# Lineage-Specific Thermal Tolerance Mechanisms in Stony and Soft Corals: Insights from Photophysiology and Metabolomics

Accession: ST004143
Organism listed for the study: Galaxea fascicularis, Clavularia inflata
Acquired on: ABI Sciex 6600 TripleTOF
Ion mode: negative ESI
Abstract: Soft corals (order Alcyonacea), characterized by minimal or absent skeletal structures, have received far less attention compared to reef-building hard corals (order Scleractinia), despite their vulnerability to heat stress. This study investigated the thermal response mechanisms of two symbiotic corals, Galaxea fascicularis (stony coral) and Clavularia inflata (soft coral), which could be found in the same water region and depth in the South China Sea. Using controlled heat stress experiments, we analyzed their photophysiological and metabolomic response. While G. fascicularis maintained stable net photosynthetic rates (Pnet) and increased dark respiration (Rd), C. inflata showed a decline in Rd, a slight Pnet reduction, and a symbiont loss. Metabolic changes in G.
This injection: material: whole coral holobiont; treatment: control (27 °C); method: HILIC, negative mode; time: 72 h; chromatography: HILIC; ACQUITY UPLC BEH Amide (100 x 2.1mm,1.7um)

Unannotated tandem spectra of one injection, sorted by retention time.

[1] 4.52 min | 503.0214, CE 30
216.9981: 1000 / 359.0332: 161

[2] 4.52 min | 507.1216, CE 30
365.1142: 1000 / 447.1127: 461 / 59.0114: 268 / 447.0942: 184

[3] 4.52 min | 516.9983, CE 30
217.0070: 1000 / 374.9885: 994 / 61.9899: 104 / 374.9646: 64

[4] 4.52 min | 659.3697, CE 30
596.3929: 1000 / 61.9900: 931

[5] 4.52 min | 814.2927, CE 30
814.2891: 1000 / 538.2662: 54 / 538.2825: 41

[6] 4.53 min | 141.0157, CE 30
59.0144: 1000

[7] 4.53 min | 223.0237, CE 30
59.0135: 1000

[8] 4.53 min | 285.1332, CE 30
61.9879: 1000 / 203.0253: 603 / 171.0928: 554 / 191.1016: 468 / 241.0034: 131 / 59.0138: 130 / 189.1001: 116 / 156.9819: 106

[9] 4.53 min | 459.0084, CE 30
316.9988: 1000 / 301.0242: 731 / 414.9850: 477 / 217.0025: 414 / 354.9699: 353 / 201.0247: 332 / 256.9877: 300 / 159.0106: 266 / 298.9881: 162 / 59.0179: 72

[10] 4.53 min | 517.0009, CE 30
217.0018: 1000 / 374.9901: 329 / 374.9442: 183 / 457.1466: 121 / 173.0052: 74

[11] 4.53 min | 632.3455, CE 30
596.3702: 1000 / 596.4044: 188 / 588.2567: 140 / 499.2275: 114 / 455.2089: 109 / 411.2534: 78 / 517.2051: 58 / 354.1931: 48

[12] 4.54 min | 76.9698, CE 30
59.9681: 1000 / 76.9726: 593
